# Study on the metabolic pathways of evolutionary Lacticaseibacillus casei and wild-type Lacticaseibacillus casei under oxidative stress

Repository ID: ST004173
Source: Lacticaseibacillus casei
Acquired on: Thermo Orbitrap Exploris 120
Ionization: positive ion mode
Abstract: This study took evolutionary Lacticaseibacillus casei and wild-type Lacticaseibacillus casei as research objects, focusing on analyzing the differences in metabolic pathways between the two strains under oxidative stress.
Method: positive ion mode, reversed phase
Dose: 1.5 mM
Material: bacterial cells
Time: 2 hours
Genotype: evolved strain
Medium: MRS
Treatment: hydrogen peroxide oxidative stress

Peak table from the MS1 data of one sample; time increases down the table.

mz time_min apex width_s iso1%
618.797 2.85 3.8e6 3 74
799.846 2.85 3.6e6 3 86
79.925 2.85 3.3e6 2 -
597.792 2.85 3.1e6 3 -
639.311 2.85 3.0e6 3 39
329.182 2.85 1.9e6 6 -
479.552 2.85 1.9e6 2 76
465.238 2.86 8.3e6 2 47
262.153 2.86 3.1e6 2 38
486.239 2.86 2.4e6 2 71
343.198 2.86 7.7e6 3 18
405.212 2.86 3.4e6 2 39
276.155 2.87 6.9e6 3 16
487.252 2.87 6.9e6 2 24
519.240 2.87 3.1e6 2 33
388.219 2.87 3.0e6 2 -
244.129 2.87 2.5e6 2 -
373.700 2.87 2.2e6 3 57
504.249 2.87 1.4e7 3 53
526.263 2.87 1.3e7 2 31
582.289 2.87 8.1e6 2 39
584.304 2.87 5.9e6 2 29
489.225 2.87 5.5e6 2 -
228.134 2.87 5.0e6 3 -
570.288 2.87 4.9e6 2 26
442.193 2.87 3.3e6 3 45
234.134 2.87 3.3e6 3 -
569.759 2.87 2.9e6 3 54
211.108 2.87 2.3e6 3 -
105.070 2.87 2.0e6 2 -
346.198 2.87 2.0e6 2 -
333.172 2.87 1.9e6 3 -
472.227 2.88 1.3e7 4 46
463.246 2.88 4.6e6 2 37
408.198 2.88 4.3e6 3 38
348.177 2.88 3.9e6 2 28
122.096 2.88 3.2e6 2 -
434.712 2.88 2.2e6 2 55
772.310 2.88 2.2e6 3 -
507.231 2.88 2.1e6 2 -
855.873 2.88 2.1e6 2 126
283.650 2.88 2.0e6 2 35
475.246 2.88 1.9e6 2 -
219.134 2.88 8.4e6 2 -
479.579 2.88 3.2e6 2 90
480.723 2.88 2.3e6 4 43
312.192 2.89 6.2e6 3 14
334.161 2.89 5.7e6 2 -
724.410 2.89 4.5e6 2 40
286.176 2.89 4.3e6 12 -
584.339 2.89 4.2e6 3 35
180.136 2.89 3.9e6 2 -
359.265 2.89 3.3e6 2 -
572.266 2.89 2.9e6 2 -
436.216 2.89 2.7e6 2 31
286.140 2.89 2.3e6 2 -
410.217 2.89 2.0e6 4 -
291.666 2.89 7.9e6 2 29
456.199 2.89 7.8e6 2 54
674.829 2.89 7.1e6 3 76
629.799 2.89 6.8e6 3 69
662.816 2.89 6.2e6 2 55
332.218 2.89 5.9e6 2 21
323.671 2.89 5.6e6 2 36
332.182 2.89 4.6e6 2 -
373.208 2.89 4.3e6 3 -
453.554 2.89 4.3e6 2 75
546.284 2.89 2.5e6 5 79
628.792 2.89 2.5e6 3 -
424.543 2.89 2.1e6 2 82
505.731 2.90 1.4e7 3 48
654.302 2.90 1.2e7 3 65
730.357 2.90 4.9e6 2 72
315.148 2.90 3.8e6 2 -
571.612 2.90 3.6e6 2 65
457.241 2.90 2.7e6 3 -
465.730 2.90 2.4e6 2 57
487.238 2.90 9.4e6 2 78
526.241 2.90 4.8e6 2 53
754.337 2.90 4.8e6 3 39
215.139 2.90 3.0e6 3 -
409.966 2.90 2.6e6 3 -
697.314 2.90 2.3e6 3 -
489.730 2.90 1.1e7 2 59
652.638 2.90 9.6e6 3 99
489.981 2.90 9.6e6 2 -
267.637 2.90 5.3e6 2 -
495.257 2.90 5.0e6 3 35
573.948 2.90 3.2e6 2 101
321.184 2.90 2.7e6 3 36
204.136 2.90 2.1e6 2 -
867.385 2.91 5.5e6 3 46
344.661 2.91 3.5e6 2 -
563.282 2.91 2.7e6 2 55
490.482 2.91 2.6e6 2 -
377.671 2.91 2.3e6 3 -
306.145 2.91 1.9e6 2 -
306.653 2.91 6.8e6 3 27
423.209 2.91 6.5e6 3 42
499.288 2.91 6.4e6 2 20
